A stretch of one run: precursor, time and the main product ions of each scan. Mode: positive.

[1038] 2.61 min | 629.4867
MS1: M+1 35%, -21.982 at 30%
over 70%: 629.487. 10 to 30%: 214.787. up to 10%: 60.983 60.986 67.055 205.975 318.243 332.220 334.237 348.217 458.365 529.402.

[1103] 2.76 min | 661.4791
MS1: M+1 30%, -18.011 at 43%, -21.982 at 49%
over 70%: 661.476. 10 to 30%: 210.111 318.241 366.225. up to 10%: 58.918 60.983 172.038 194.116 196.096 220.132 236.127 302.214 320.256 364.209 382.223.

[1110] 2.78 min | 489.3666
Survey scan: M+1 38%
over 70%: 210.110. 10 to 30%: 489.368. up to 10%: 58.962 196.093 208.094.

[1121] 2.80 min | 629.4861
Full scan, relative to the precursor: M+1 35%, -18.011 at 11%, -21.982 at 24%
over 70%: 629.486. up to 10%: 65.026 95.086 169.133 215.192 215.217 302.202 318.242 332.223 334.236 348.216 350.235 362.699 458.364 463.878 465.319 529.403 622.416.

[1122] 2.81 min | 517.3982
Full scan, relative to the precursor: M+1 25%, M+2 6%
over 70%: 238.141. 10 to 30%: 517.400. up to 10%: 81.055 107.876 119.074 187.230 191.792 210.109 215.183 215.209 237.129 273.110 295.111 302.248.

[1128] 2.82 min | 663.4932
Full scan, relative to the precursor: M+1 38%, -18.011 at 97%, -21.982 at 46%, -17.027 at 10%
over 70%: 663.486. 30 to 70%: 366.226. 10 to 30%: 194.116 210.110 320.254 495.264. up to 10%: 178.120 180.100 184.073 195.210 220.130 222.111 224.126 236.127 238.141 259.138 439.202 551.325.

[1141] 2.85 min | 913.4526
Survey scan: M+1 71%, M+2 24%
over 70%: 913.453. up to 10%: 81.207 91.341 121.256 217.279 217.302 231.585 404.047.

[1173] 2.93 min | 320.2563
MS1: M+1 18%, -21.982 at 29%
over 70%: 320.256. up to 10%: 65.058 162.182 216.947.

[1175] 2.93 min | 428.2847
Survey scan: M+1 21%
over 70%: 428.285. up to 10%: 152.913 215.766 325.332 372.222 396.967.

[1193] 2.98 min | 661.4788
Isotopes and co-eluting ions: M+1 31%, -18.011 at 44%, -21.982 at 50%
over 70%: 661.472. 10 to 30%: 60.980 318.240 366.225. up to 10%: 50.902 100.113 118.104 123.005 178.120 194.116 210.110 236.126 320.258 334.238 364.208 534.516.

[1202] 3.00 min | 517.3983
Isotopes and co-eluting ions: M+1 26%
over 70%: 238.141. 10 to 30%: 517.404. up to 10%: 210.110 215.794 361.058.

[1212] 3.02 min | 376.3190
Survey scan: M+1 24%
over 70%: 376.318. up to 10%: 216.234 238.894 326.842 357.042.

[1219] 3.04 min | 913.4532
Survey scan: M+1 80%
over 70%: 913.452. up to 10%: 167.085 215.164 215.190 302.160 668.443 911.423.

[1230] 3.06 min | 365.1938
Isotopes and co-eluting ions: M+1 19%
over 70%: 365.194. 30 to 70%: 203.053. 10 to 30%: 185.042 262.214 307.270. up to 10%: 69.010 85.029 126.053 303.761.

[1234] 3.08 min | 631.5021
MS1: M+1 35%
over 70%: 631.502. up to 10%: 89.060 194.115 215.193 250.141 299.792 302.204 318.239 334.235 336.252 350.229 533.310 575.357.

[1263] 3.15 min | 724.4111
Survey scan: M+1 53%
over 70%: 88.113. up to 10%: 60.984 88.076 89.060 153.185.

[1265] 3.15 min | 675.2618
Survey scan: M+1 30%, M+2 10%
over 70%: 184.074. 30 to 70%: 89.060 675.259. 10 to 30%: 80.008 93.039 106.016 497.316 579.659 588.993 607.978 641.718 660.259.

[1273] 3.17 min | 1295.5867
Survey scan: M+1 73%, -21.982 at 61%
over 70%: 659.287. up to 10%: 104.107 660.291 700.312.

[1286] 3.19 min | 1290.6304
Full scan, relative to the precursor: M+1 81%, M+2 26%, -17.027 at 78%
over 70%: 581.243 637.305. 30 to 70%: 525.180. 10 to 30%: 393.086. up to 10%: 104.107 147.117 337.024 469.118.

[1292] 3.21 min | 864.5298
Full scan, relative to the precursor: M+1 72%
over 70%: 581.243. 30 to 70%: 525.180 637.305. 10 to 30%: 228.232 337.023 393.086. up to 10%: 60.985 104.108 118.943 126.135 147.117 225.846 228.195 469.117 525.096 734.371.

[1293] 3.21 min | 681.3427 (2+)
over 70%: 218.011. 30 to 70%: 60.663 175.310 240.561. 10 to 30%: 54.192 56.486 60.378 60.581 70.731 126.474 160.210 161.509 170.576.

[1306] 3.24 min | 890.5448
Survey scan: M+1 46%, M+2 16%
over 70%: 581.242. 30 to 70%: 525.181 637.306. 10 to 30%: 337.024 393.086. up to 10%: 79.977 83.050 96.091 104.107 119.024 147.117 184.074 219.209 239.049 254.248 302.164 469.117.

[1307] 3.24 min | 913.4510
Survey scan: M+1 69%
over 70%: 913.451. up to 10%: 78.997 104.107 118.059 136.858 690.850 911.413.

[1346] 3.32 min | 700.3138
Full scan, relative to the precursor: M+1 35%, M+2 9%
over 70%: 659.287. up to 10%: 60.985.

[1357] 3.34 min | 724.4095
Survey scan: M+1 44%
over 70%: 88.113. up to 10%: 58.622 60.985 82.677.

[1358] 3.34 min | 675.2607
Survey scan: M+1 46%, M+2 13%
over 70%: 675.260. 30 to 70%: 60.987 184.073 617.841. 10 to 30%: 171.202 222.911 238.256 468.102.

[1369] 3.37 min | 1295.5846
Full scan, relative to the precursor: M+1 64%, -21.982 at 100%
over 70%: 659.287. up to 10%: 104.107.

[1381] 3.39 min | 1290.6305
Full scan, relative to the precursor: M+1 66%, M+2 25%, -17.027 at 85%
over 70%: 581.243 637.306. 30 to 70%: 525.180. up to 10%: 104.107 337.025 393.086 459.248 469.119 582.247.

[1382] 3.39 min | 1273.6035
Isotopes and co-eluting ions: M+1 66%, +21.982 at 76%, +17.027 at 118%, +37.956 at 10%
over 70%: 581.243. 30 to 70%: 525.181 637.306. 10 to 30%: 337.024 393.086. up to 10%: 104.107 147.117 215.790 239.047 295.110 469.118.

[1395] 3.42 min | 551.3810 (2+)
over 70%: 104.107 492.308. 10 to 30%: 86.097 146.982 346.332 551.379. up to 10%: 57.071 60.082 60.909 71.086 81.070 85.102 95.086 109.102 215.027 215.053 302.204 495.239.

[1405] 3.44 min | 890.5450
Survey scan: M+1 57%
over 70%: 581.242. 30 to 70%: 525.180 637.304. 10 to 30%: 337.024 393.086 469.117. up to 10%: 239.047 254.248 295.108 302.205 330.810 525.097 525.267.

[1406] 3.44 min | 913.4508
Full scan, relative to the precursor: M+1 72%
over 70%: 913.451. up to 10%: 134.133 243.998 449.857 544.039 871.971.

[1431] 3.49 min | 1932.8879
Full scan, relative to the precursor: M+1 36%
over 70%: 659.287. 30 to 70%: 660.290. up to 10%: 700.313.

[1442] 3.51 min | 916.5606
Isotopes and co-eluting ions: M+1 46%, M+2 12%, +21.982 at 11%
over 70%: 581.243. 30 to 70%: 525.180 637.305. 10 to 30%: 337.023 393.087. up to 10%: 81.070 89.060 95.086 105.079 147.117 215.061 215.087 239.046 263.236 263.268 469.116 522.776 580.282.

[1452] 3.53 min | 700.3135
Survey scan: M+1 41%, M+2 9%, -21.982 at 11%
over 70%: 659.287. up to 10%: 215.196.

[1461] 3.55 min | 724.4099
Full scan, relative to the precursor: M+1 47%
over 70%: 88.113. up to 10%: 60.984 319.267 381.781 425.399 686.952.

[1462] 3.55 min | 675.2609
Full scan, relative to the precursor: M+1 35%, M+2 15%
over 70%: 675.259. 30 to 70%: 218.205 293.147. 10 to 30%: 530.292.

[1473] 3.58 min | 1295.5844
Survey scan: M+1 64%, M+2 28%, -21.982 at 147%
over 70%: 659.288. up to 10%: 104.107 188.117 1125.301.

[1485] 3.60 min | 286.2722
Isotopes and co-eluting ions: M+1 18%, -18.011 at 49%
over 70%: 286.272. up to 10%: 58.066 241.236 268.299.

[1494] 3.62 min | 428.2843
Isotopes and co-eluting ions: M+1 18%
over 70%: 428.284. up to 10%: 85.029 107.037 227.878 302.165 325.331 372.223 393.257.

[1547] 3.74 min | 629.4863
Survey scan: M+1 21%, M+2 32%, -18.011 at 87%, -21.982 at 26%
over 70%: 629.487. 10 to 30%: 214.953. up to 10%: 58.054 89.060 117.919 148.841 220.131 311.898 318.240 332.219 334.235 348.220 350.232 443.366 529.398.

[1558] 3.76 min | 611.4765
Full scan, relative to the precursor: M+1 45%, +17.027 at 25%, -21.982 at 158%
over 70%: 611.476. 10 to 30%: 332.219. up to 10%: 60.984 302.212 373.247.

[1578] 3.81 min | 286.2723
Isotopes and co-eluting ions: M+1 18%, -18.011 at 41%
over 70%: 286.272. up to 10%: 58.066 241.237.

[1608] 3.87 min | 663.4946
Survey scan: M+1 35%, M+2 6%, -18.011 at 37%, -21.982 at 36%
over 70%: 663.489. 30 to 70%: 210.110 366.224. 10 to 30%: 180.100 196.095 320.255. up to 10%: 164.105 184.073 192.099 194.115 216.135 302.161 439.200 495.269 543.385 551.323 581.886 637.383.

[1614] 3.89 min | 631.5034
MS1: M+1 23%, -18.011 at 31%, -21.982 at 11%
over 70%: 631.500. up to 10%: 60.921 194.116 215.000 220.131 250.141 318.239 320.257 334.235 335.239 336.252 349.208 350.230 352.247 444.364 458.380 460.378 474.391.

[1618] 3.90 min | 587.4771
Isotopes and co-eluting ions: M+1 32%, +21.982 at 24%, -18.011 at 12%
over 70%: 587.476. 10 to 30%: 214.900 334.234. up to 10%: 60.944 88.108 89.060 94.931 205.098 221.072 303.999 306.205 318.238 339.850 396.769 455.842 569.476.

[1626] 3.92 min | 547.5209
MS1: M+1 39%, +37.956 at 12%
over 70%: 81.070 83.086 89.060 184.074 217.277. 30 to 70%: 59.979 85.102 95.086 97.103 104.108 133.086 233.225 263.236 268.264 317.802 458.022.

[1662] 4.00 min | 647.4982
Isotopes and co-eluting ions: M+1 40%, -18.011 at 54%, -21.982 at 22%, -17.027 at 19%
over 70%: 647.493. 30 to 70%: 220.131. 10 to 30%: 194.116 280.152. up to 10%: 50.944 89.060 150.089 174.870 194.134 206.115 223.119 318.238 330.051 336.250 353.866 524.116.

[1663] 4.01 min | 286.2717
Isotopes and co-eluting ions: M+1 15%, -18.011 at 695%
over 70%: 286.272. up to 10%: 58.066 215.246 226.180 241.235 258.757.

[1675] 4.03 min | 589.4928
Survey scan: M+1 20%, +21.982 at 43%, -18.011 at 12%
over 70%: 589.493. up to 10%: 60.945 60.948 74.904 81.071 214.889 214.915 277.217 292.226 308.221 312.228 336.252 571.490.

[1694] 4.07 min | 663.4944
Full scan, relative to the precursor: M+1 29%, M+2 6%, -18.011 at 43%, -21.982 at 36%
over 70%: 663.488. 30 to 70%: 366.225. 10 to 30%: 180.099 196.095 210.110 320.256 495.268. up to 10%: 164.105 172.975 184.073 196.112 216.122 241.186 296.127 439.202 543.384 551.324 642.530.

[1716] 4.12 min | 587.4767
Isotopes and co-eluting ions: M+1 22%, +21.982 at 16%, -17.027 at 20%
over 70%: 587.477. up to 10%: 89.060 215.765 215.790 290.209 302.768 306.204 318.240 334.237 504.884 569.481.

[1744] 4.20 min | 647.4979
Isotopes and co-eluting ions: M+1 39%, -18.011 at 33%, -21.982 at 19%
over 70%: 220.130 647.492. 30 to 70%: 280.151. 10 to 30%: 180.100 194.115 206.115 223.116 318.239. up to 10%: 150.089 151.096 266.137 273.846 320.255 334.235 336.248 350.229 527.662 531.409.

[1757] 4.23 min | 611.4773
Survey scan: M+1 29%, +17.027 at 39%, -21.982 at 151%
over 70%: 611.477. 10 to 30%: 214.826 332.220. up to 10%: 52.048 60.970 214.851 263.237 302.156 378.738 458.052.

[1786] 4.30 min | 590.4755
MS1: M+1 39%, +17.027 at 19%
over 70%: 590.479. 10 to 30%: 292.225 320.256. up to 10%: 67.007 89.060 228.281 268.045 336.251 471.270 555.459 572.482.

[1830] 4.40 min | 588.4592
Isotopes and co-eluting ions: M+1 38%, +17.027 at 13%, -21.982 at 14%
over 70%: 588.462. 10 to 30%: 292.224 320.256. up to 10%: 60.946 93.866 214.883 214.910 290.211 291.194 318.239 319.224 483.418.

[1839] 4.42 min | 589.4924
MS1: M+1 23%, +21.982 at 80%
over 70%: 589.485. up to 10%: 64.911 95.086 106.908 117.999 148.162 224.182 277.217 291.190 292.226 293.225 308.220 320.257 321.261 336.249 547.217 554.451 571.480.

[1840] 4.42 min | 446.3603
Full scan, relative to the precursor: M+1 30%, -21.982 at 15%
over 70%: 446.356. up to 10%: 81.019 89.059 150.088 164.068 164.104 179.129 180.099 297.279 302.180 306.239 428.347.

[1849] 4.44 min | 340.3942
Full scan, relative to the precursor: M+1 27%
over 70%: 340.394. up to 10%: 60.082 84.960 88.076 282.318 312.222.

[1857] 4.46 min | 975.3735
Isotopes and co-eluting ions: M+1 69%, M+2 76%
over 70%: 975.374. 10 to 30%: 215.066. up to 10%: 167.085 239.028 333.168 511.137 512.150 535.224.

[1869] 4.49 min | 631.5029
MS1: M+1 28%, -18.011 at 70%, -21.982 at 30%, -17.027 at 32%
over 70%: 631.501. 10 to 30%: 487.387. up to 10%: 66.021 67.055 82.872 154.201 160.094 194.115 220.132 250.142 293.213 318.242 334.236 336.249 350.230 460.375 503.381 613.615.

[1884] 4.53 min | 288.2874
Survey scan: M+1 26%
over 70%: 288.288.

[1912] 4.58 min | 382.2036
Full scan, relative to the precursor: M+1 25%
over 70%: 354.209. 10 to 30%: 352.193. up to 10%: 72.938 89.964 100.113 128.963 145.990 146.974 159.970 172.005 173.985 186.022 188.001 216.176 332.166 334.183 336.201 382.203.

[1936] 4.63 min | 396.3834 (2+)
over 70%: 337.310 354.209. 30 to 70%: 396.384. 10 to 30%: 352.193. up to 10%: 55.055 57.071 60.772 69.070 81.070 83.086 97.102 100.112 111.117 128.963 158.154 216.034 332.167 354.259.

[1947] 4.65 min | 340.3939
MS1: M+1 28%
over 70%: 340.394. up to 10%: 60.081 95.086 176.002 186.022 190.017.

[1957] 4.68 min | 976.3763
over 70%: 976.378. up to 10%: 104.108 167.086 214.817 214.842 363.070 450.226 511.136 512.141 513.147 526.157 527.163 554.176 745.353 746.362 808.279 836.412 912.447.

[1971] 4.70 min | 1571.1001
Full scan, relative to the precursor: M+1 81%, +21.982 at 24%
over 70%: 524.372. 30 to 70%: 184.074. 10 to 30%: 506.361. up to 10%: 125.000 214.787 258.110 341.303 538.391 1047.738.

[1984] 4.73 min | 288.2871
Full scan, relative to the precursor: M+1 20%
over 70%: 288.288.

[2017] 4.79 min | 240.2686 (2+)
over 70%: 240.269. 10 to 30%: 69.070 83.086 205.195. up to 10%: 57.071 71.086 81.070 95.086 97.102 100.076 109.101 111.117 114.092 121.101 128.107 135.117 149.133 223.206.

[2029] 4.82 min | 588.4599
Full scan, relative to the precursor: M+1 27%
over 70%: 588.462. 10 to 30%: 292.225 320.257. up to 10%: 60.937 60.987 60.990 214.784 214.811 290.267 291.192 302.158 305.150 318.242 319.224.

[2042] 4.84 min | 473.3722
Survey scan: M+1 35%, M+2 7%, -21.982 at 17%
over 70%: 473.373. 10 to 30%: 191.116 210.110. up to 10%: 65.073 192.100 209.127 210.087 461.654.

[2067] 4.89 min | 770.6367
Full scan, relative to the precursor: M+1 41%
over 70%: 770.637. 30 to 70%: 473.371. up to 10%: 89.060 133.086 136.886 184.074 302.163 346.234 375.437 398.755 472.356 475.373 489.368 704.325 709.492.

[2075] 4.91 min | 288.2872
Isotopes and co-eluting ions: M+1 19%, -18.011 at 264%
over 70%: 288.287. up to 10%: 218.157.

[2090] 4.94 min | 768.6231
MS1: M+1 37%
over 70%: 768.622. 30 to 70%: 471.355. 10 to 30%: 473.372. up to 10%: 60.981 89.060 133.086 226.281 260.007 318.239 548.434.

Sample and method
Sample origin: Mus musculus
MS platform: Thermo Q Exactive HF-X Orbitrap
Study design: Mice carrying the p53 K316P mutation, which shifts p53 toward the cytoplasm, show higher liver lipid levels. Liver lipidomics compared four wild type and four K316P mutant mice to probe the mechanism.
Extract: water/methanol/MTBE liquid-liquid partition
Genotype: wild type
Strain: C57BL/6J
Material: liver
Method: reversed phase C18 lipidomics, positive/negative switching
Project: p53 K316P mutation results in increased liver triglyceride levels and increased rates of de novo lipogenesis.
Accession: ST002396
